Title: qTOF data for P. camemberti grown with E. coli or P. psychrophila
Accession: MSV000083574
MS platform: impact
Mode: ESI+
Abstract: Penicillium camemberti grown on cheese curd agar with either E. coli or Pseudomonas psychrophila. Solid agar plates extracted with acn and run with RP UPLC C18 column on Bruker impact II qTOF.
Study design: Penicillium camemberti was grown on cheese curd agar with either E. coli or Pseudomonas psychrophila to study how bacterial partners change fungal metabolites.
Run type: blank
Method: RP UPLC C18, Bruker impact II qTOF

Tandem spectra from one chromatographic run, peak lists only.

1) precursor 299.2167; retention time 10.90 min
mz,intensity
80.947,2
111.081,3
111.116,4
129.053,2
133.082,3
133.100,2
141.102,5
162.051,2
191.970,3
200.965,4
211.098,3
211.946,3
221.168,4
222.995,3
230.136,3
233.906,3
239.135,4
239.160,8
239.234,9
239.288,2
251.199,2
257.245,6
257.856,3
258.249,3
258.986,3
261.217,2
261.900,2
263.200,4
274.917,3
280.026,3
281.180,3
296.944,2
297.142,3
297.181,5
297.201,4
299.216,100

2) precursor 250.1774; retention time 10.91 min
mz,intensity
105.035,3
107.963,5
135.080,2
149.130,2
150.066,2
153.090,3
155.035,3
164.921,2
171.133,2
191.067,2
191.100,6
191.180,2
192.076,3
204.978,1
206.044,2
206.963,3
208.920,2
208.943,3
209.027,2
210.984,3
211.054,2
211.096,2
211.132,2
214.123,2
226.012,3
226.952,2
229.070,2
233.077,3
233.111,3
233.231,2
234.193,2
234.965,2
248.127,2
248.150,9
248.200,2
250.177,100

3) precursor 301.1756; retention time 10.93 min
mz,intensity
100.082,5
117.092,6
125.979,5
139.146,5
148.979,6
157.081,6
173.012,6
174.949,6
204.885,7
214.961,8
215.097,5
216.922,6
240.079,5
243.230,5
245.088,7
253.106,5
255.166,5
256.874,5
257.103,6
258.106,9
258.248,9
261.978,6
269.188,7
273.175,6
276.256,6
279.077,5
279.096,5
281.908,5
282.890,5
284.253,5
299.057,7
299.157,23
299.218,100
299.280,6
301.176,83

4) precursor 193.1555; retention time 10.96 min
mz,intensity
45.985,4
56.965,9
62.014,9
74.930,43
76.927,9
77.038,31
83.942,9
84.937,5
90.902,35
90.913,21
91.053,17
91.901,14
92.048,11
92.062,14
92.901,15
93.044,14
93.067,17
95.048,14
96.052,14
103.055,15
105.041,13
105.068,18
107.048,100
107.096,7
108.051,18
127.016,7
128.061,8
130.921,11
135.102,16
162.113,11

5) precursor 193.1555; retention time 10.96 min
mz,intensity
56.941,16
63.021,22
65.037,14
67.937,17
67.958,15
71.925,27
72.935,20
74.930,30
74.940,22
77.037,100
79.052,26
81.071,20
92.908,28
93.058,20
93.068,14
105.043,14
107.051,69
108.901,22
118.918,14
122.836,7
123.089,23

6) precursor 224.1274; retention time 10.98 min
mz,intensity
64.015,10
80.946,9
83.084,11
97.983,13
101.949,22
107.968,11
119.059,11
127.111,8
140.994,13
142.979,10
156.992,13
163.113,9
164.917,11
165.031,11
165.087,10
172.976,9
177.054,8
181.189,8
181.995,9
182.962,22
187.142,9
193.152,8
195.091,11
200.974,12
203.024,11
206.990,9
207.031,25
207.135,26
207.172,8
207.211,10
208.011,8
208.943,10
222.113,73
222.144,17
222.195,10
224.126,100

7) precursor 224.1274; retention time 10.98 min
mz,intensity
70.958,21
71.950,15
73.045,25
77.037,70
77.048,29
79.053,23
81.070,25
82.063,21
90.046,33
91.052,100
94.949,17
95.059,14
97.988,17
100.943,20
101.950,48
103.052,18
105.048,23
105.072,20
105.940,15
107.047,33
107.090,27
108.051,15
114.993,29
119.049,14
119.084,15
121.025,14
123.011,18
128.963,25
133.012,29
133.990,20
156.067,18
162.968,15
178.997,17
188.983,17
191.002,33
211.109,15

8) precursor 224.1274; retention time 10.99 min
mz,intensity
56.965,30
65.038,15
67.934,30
74.940,15
75.025,46
77.038,60
79.053,31
81.068,20
88.949,14
89.035,19
90.046,75
91.053,100
92.057,12
93.070,17
95.048,42
96.935,20
97.937,15
101.034,30
101.951,47
104.956,17
108.069,21
115.005,19
118.922,12
118.996,20
122.035,18
122.954,19
128.062,19
129.012,17
133.012,30
135.041,19
147.028,13
149.023,23
151.021,13
160.954,33
161.043,16
163.967,22

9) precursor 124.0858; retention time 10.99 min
mz,intensity
57.932,4
71.928,5
71.996,1
72.935,6
80.049,4
81.070,3
81.936,5
84.960,15
84.982,4
99.947,6
107.057,2
109.947,3
110.945,3
113.963,6
114.958,2
124.086,100

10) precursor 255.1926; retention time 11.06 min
mz,intensity
69.070,6
83.084,8
87.044,4
97.098,5
100.120,3
107.966,6
127.111,4
135.118,6
139.110,4
139.146,3
149.091,4
149.131,6
153.123,7
157.121,4
172.105,3
177.162,3
181.153,3
185.152,3
187.056,3
201.182,3
212.928,3
214.072,3
214.978,4
218.198,3
219.135,5
219.210,4
230.883,4
235.200,3
236.146,3
237.221,7
239.143,3
248.917,4
252.972,3
253.139,3
253.168,3
255.191,100

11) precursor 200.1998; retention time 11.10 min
mz,intensity
83.050,4
88.075,4
97.063,7
97.100,5
98.084,4
99.079,3
102.091,3
111.077,5
111.115,7
114.964,4
115.979,4
123.077,3
123.115,4
128.949,5
130.950,4
130.965,4
139.106,4
146.958,3
153.960,3
157.948,6
158.011,3
158.958,16
159.930,4
159.970,3
160.946,8
160.986,11
161.978,4
162.012,4
165.137,4
176.959,4
177.979,5
178.995,9
180.000,3
181.154,5
181.984,10
200.199,100

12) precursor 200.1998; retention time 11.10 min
mz,intensity
55.934,14
56.942,6
65.036,13
65.940,10
71.929,100
71.951,29
72.935,23
73.928,44
77.038,9
79.054,17
81.960,14
83.084,22
85.942,6
89.038,17
96.934,12
98.960,9
101.948,68
102.925,13
112.954,9
113.960,13
115.054,10
116.054,23
119.959,9
122.946,11
125.052,13
133.063,9
134.934,10
136.020,10
136.931,8
139.971,7
141.951,8
157.088,12
157.104,7
158.971,10

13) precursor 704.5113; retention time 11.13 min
mz,intensity
168.113,1
261.107,1
287.177,1
302.076,1
362.123,1
412.231,1
430.884,1
431.248,1
477.219,1
539.938,1
560.192,1
563.501,9
564.507,5
564.552,1
564.667,1
566.883,1
585.287,1
642.826,1
645.033,1
646.787,1
665.146,1
670.763,1
678.248,1
701.545,1
702.491,1
702.689,1
702.990,2
704.519,100

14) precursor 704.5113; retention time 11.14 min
mz,intensity
67.053,43
69.069,36
71.084,22
79.053,25
81.069,61
82.072,19
83.085,59
85.062,12
85.101,57
93.069,39
95.085,100
97.101,31
98.105,10
109.100,64
110.104,14
111.117,17
121.100,52
123.117,14
135.115,31
136.117,11
149.133,9
151.151,11
152.137,14
153.126,8
191.186,14
233.228,11
239.235,13
257.274,11
282.277,13
294.278,31
295.285,10
313.265,26
314.272,9
378.773,9
433.895,11
564.503,11

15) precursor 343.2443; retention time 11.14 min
mz,intensity
97.063,7
107.965,21
123.124,9
125.029,9
157.085,9
164.079,8
164.922,12
185.113,7
192.940,8
223.096,9
259.122,9
260.904,9
275.899,8
280.932,9
283.264,11
295.934,10
296.286,11
298.905,7
301.143,8
302.132,11
302.842,8
303.861,9
303.914,8
305.889,7
323.253,9
327.200,17
328.199,7
332.955,9
339.826,9
340.924,11
341.142,10
341.190,13
341.257,8
341.315,9
341.343,13
343.244,100

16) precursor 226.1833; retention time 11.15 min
mz,intensity
69.071,21
83.080,36
89.058,23
95.085,29
101.064,21
107.963,38
109.101,52
111.081,36
111.116,53
113.068,19
119.085,23
123.116,42
125.134,30
133.098,23
135.116,54
137.096,23
141.094,22
142.975,18
155.106,23
158.966,35
168.960,26
175.148,70
176.152,23
179.145,25
184.000,32
186.954,24
187.986,21
193.154,100
194.161,19
198.183,21
201.130,21
207.173,34
211.168,73
224.128,19
224.162,24
226.181,79

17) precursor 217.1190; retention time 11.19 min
mz,intensity
80.949,46
82.948,52
83.084,32
101.096,50
108.041,41
111.116,96
123.079,45
128.115,57
130.972,43
133.941,73
134.965,37
139.008,55
148.086,41
154.091,66
154.939,77
157.020,79
157.089,54
158.022,75
160.021,41
163.145,52
172.969,43
172.997,70
173.081,46
174.949,46
175.947,48
176.956,36
177.003,63
178.991,36
179.106,68
195.953,68
196.992,63
197.183,32
198.146,45
201.126,100
201.144,66
215.170,64

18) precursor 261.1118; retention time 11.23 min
mz,intensity
83.021,45
90.975,80
99.080,41
129.055,54
131.072,38
161.092,45
164.922,50
174.991,34
177.158,28
184.065,50
194.931,35
201.158,43
216.113,32
218.942,30
218.966,22
219.107,26
220.933,28
221.111,47
223.001,32
225.113,38
231.097,24
238.002,46
238.024,46
239.229,31
241.851,34
241.958,30
243.195,38
244.082,36
247.168,31
254.882,32
258.929,35
259.088,61
259.134,46
259.158,100

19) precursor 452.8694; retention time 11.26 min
mz,intensity
140.071,35
192.950,21
223.153,19
231.903,23
235.090,21
237.178,28
238.140,32
251.176,28
309.953,26
318.924,25
341.158,19
341.963,31
343.902,25
361.006,19
363.959,22
367.986,23
368.255,20
372.199,23
375.190,24
390.821,24
391.133,26
394.052,19
420.887,20
421.928,19
425.807,19
427.154,19
436.285,27
436.306,22
450.317,24
450.867,37
450.901,53
451.240,22
451.269,36
451.295,40
452.872,100

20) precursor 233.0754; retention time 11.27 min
mz,intensity
82.943,10
99.114,5
107.959,16
111.044,18
124.080,11
129.054,9
161.057,10
163.108,9
165.927,8
172.044,14
173.100,14
177.091,13
179.147,10
185.133,11
185.885,10
187.154,11
189.982,10
190.096,8
190.904,11
190.970,16
193.942,4
193.990,20
199.167,11
208.024,7
209.934,14
211.930,9
213.925,7
214.103,9
217.010,11
218.161,10
231.092,13
231.114,14
231.137,17
233.075,100

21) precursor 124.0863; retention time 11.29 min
mz,intensity
72.938,4
73.937,2
79.054,4
81.067,2
81.937,3
83.061,3
84.055,2
84.959,28
89.938,3
90.945,2
96.044,1
98.939,2
100.924,1
100.943,3
102.976,3
107.056,2
109.040,3
109.943,6
113.962,3
115.963,4
116.972,2
118.967,5
124.086,100

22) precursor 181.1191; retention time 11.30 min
mz,intensity
70.945,17
71.047,9
71.082,11
89.933,13
95.972,28
97.968,100
101.095,15
101.951,21
112.955,10
113.964,48
119.960,6
123.044,14
131.974,16
137.101,10
138.101,9
138.970,9
139.076,9
139.962,17
140.099,10
140.955,16
141.957,100
145.016,11
157.972,5
158.009,8
158.971,14
159.970,55
163.125,15
164.059,4
181.119,45

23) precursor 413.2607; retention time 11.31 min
mz,intensity
119.083,13
140.069,11
198.010,7
201.049,9
219.190,8
223.144,8
250.159,12
267.098,13
327.922,8
328.077,6
343.928,6
343.969,6
344.115,12
350.899,6
351.894,9
353.116,6
353.177,6
354.872,7
355.002,7
355.903,8
360.337,7
370.192,12
371.166,6
371.740,6
372.236,7
372.740,8
372.891,9
374.810,8
374.865,9
387.794,10
397.057,8
399.051,7
410.337,8
411.252,6
411.353,11
413.264,100

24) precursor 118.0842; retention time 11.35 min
mz,intensity
72.075,12
76.927,13
78.988,17
96.005,3
101.089,12
111.969,23
118.086,100

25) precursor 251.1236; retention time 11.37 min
mz,intensity
80.949,4
85.062,2
87.042,4
97.069,3
107.091,3
107.968,7
111.116,3
113.027,3
121.064,3
123.040,2
149.130,2
151.113,2
153.154,4
163.070,2
164.917,5
165.164,2
165.927,2
171.987,2
192.921,2
193.083,3
193.125,3
195.109,4
203.140,2
205.154,2
210.040,3
211.010,2
211.982,2
225.219,4
226.025,2
226.948,4
227.960,2
229.956,2
249.070,2
249.151,5
249.180,18
251.122,100

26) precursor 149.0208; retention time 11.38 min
mz,intensity
64.926,22
89.938,20
95.082,11
107.060,8
107.928,12
116.971,20
118.060,6
118.964,17
121.024,17
122.077,19
126.973,14
128.088,4
130.007,14
131.929,22
132.001,40
132.982,10
134.959,15
149.021,100

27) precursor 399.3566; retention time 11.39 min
mz,intensity
80.948,17
107.965,26
122.057,21
123.941,14
149.093,22
176.959,19
251.156,16
253.129,17
269.128,16
283.231,15
284.920,19
296.296,62
297.302,18
310.857,16
311.155,17
312.191,15
313.947,15
314.875,19
328.097,17
329.178,15
330.886,23
331.837,22
336.872,22
338.096,21
340.932,18
341.100,16
342.923,18
351.850,18
356.873,15
360.938,15
376.853,16
379.957,16
381.873,19
397.138,19
397.169,20
399.355,100

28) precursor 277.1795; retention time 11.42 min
mz,intensity
71.085,13
80.946,11
82.026,14
82.946,9
85.028,11
87.045,11
88.048,11
107.965,48
123.041,9
149.022,36
153.193,15
165.054,11
167.034,11
179.141,11
192.096,11
192.941,22
201.163,10
217.864,17
218.015,10
218.949,9
220.929,11
221.118,29
230.136,47
230.159,17
231.005,11
231.182,10
234.108,10
240.066,11
242.190,9
244.931,11
256.020,11
261.185,10
275.120,17
275.160,16
275.205,13
277.178,100

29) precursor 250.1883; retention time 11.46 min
mz,intensity
62.979,30
82.987,26
84.958,17
107.966,100
109.099,43
116.114,20
121.110,30
124.014,20
127.079,29
164.920,26
165.923,29
169.015,15
175.000,30
179.987,20
187.015,20
189.126,28
190.966,36
191.086,10
193.995,20
202.144,31
203.909,27
203.977,21
207.966,22
208.816,28
211.023,28
212.027,27
233.150,8
235.175,29
244.966,25

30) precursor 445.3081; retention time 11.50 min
mz,intensity
94.031,8
167.030,10
199.106,10
220.133,8
225.111,9
246.098,10
269.095,8
274.130,8
274.915,11
289.173,15
301.046,8
308.861,10
311.135,8
311.930,9
315.251,8
333.956,9
360.855,9
361.079,7
364.878,9
379.909,7
384.912,9
385.078,7
400.762,11
401.892,9
403.156,10
415.103,8
417.677,8
425.194,9
429.164,9
442.187,9
443.117,8
443.176,11
443.216,10
443.232,9
443.305,10
445.312,100

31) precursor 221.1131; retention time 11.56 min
mz,intensity
57.934,15
63.023,16
65.040,19
67.051,11
71.952,32
77.038,80
81.070,16
81.958,16
89.038,52
90.046,59
91.053,27
92.056,17
95.048,39
96.893,16
101.947,39
102.045,16
107.048,100
115.053,15
117.053,25
117.067,20
118.042,20
122.033,35
128.061,26
142.080,15
145.074,13
154.079,18
161.067,16
174.107,17

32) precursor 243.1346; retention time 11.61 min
mz,intensity
80.946,1
82.025,1
90.974,1
101.059,2
107.968,2
113.960,1
114.978,1
135.114,1
155.993,1
157.027,1
157.094,1
158.959,1
160.082,1
160.983,1
161.980,1
176.065,1
178.959,1
181.121,1
199.186,2
201.033,1
202.973,1
204.985,1
205.147,1
210.056,2
221.044,1
223.129,1
223.168,1
226.178,13
226.217,2
227.159,2
227.179,2
229.174,1
241.135,1
241.157,1
241.237,2
243.134,100

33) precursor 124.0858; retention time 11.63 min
mz,intensity
64.928,1
71.948,2
72.936,6
72.957,2
81.936,1
83.059,3
84.046,3
84.959,11
90.947,2
99.945,2
107.875,1
113.963,5
114.962,1
115.944,5
115.963,2
117.945,3
117.968,1
124.086,100

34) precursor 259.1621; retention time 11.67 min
mz,intensity
71.084,40
83.088,32
107.974,46
121.062,26
126.083,38
129.986,37
130.085,67
137.132,24
142.940,29
158.941,22
159.112,25
159.148,33
163.145,25
168.943,26
171.059,26
193.041,25
194.086,21
195.999,22
198.026,29
198.064,29
202.178,29
211.090,33
213.950,25
217.904,21
218.932,29
234.096,33
235.165,49
236.906,23
242.230,25
244.196,27
245.131,20
247.088,30
253.071,29
257.110,25
257.133,56
257.245,100

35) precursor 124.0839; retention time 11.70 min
mz,intensity
67.061,2
72.938,7
74.937,4
82.072,3
83.067,5
84.055,3
84.961,16
85.962,3
88.867,1
98.963,3
99.951,2
109.040,6
109.943,5
113.961,5
115.964,4
116.971,5
124.086,100

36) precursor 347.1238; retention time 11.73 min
mz,intensity
80.947,4
93.068,5
95.084,5
162.907,5
170.106,5
175.040,5
180.076,4
187.060,5
207.137,4
214.974,5
235.927,5
243.123,6
245.199,5
251.118,4
253.837,8
260.922,5
267.049,6
267.087,5
286.914,4
287.002,5
287.927,8
288.921,5
301.873,5
304.863,4
314.247,7
318.949,7
327.085,5
331.225,5
333.226,6
336.945,6
345.164,21
345.194,5
345.291,5
347.122,100

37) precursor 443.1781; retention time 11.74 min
mz,intensity
107.966,19
124.041,12
158.963,10
173.077,19
192.092,13
218.918,10
250.932,11
265.854,16
281.842,11
283.131,12
288.913,13
300.175,12
302.061,13
308.866,13
318.289,13
337.891,14
353.027,11
355.148,12
357.146,11
358.783,11
376.902,13
382.803,12
383.815,16
384.181,12
385.178,11
397.266,12
402.433,16
402.875,12
406.173,14
423.407,12
431.785,13
440.385,11
441.220,11
441.290,27
441.330,16
443.179,100

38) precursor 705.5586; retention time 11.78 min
mz,intensity
67.054,9
69.069,15
71.085,14
79.053,6
81.069,21
83.084,23
85.101,8
93.069,5
95.084,26
96.088,7
97.100,11
99.116,6
107.086,7
109.100,28
111.117,5
121.100,13
123.115,15
135.117,14
136.119,7
137.132,8
149.132,9
151.148,9
163.144,7
233.224,10
239.235,19
251.236,7
282.278,6
294.277,21
294.303,5
295.281,8
313.270,15
314.275,5
325.271,9
563.501,100
564.503,42
565.508,6

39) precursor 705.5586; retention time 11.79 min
mz,intensity
65.038,7
67.054,32
69.069,20
70.071,7
71.084,62
79.053,17
80.946,11
81.069,64
82.943,6
83.084,64
85.100,38
93.069,9
95.085,100
96.087,8
97.100,21
98.984,7
99.041,7
107.084,21
107.966,16
109.100,39
110.105,8
111.081,6
111.118,7
121.102,35
122.103,9
135.116,28
137.131,6
149.132,18
163.144,9
282.278,22
294.276,44
313.272,22
314.278,9
325.266,15
563.498,10
564.498,11

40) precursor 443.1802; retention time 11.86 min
mz,intensity
109.098,3
117.089,3
173.089,3
191.056,5
192.941,4
196.860,3
215.109,6
218.903,4
244.100,4
255.933,4
260.901,3
290.005,3
324.843,3
356.909,3
358.118,4
358.154,4
359.119,3
373.732,5
374.911,3
385.904,3
387.118,28
387.182,4
388.151,3
399.779,4
413.706,4
414.741,3
417.856,3
421.772,3
421.872,3
425.375,3
440.799,4
441.186,3
441.236,4
441.299,8
441.339,3
443.178,100
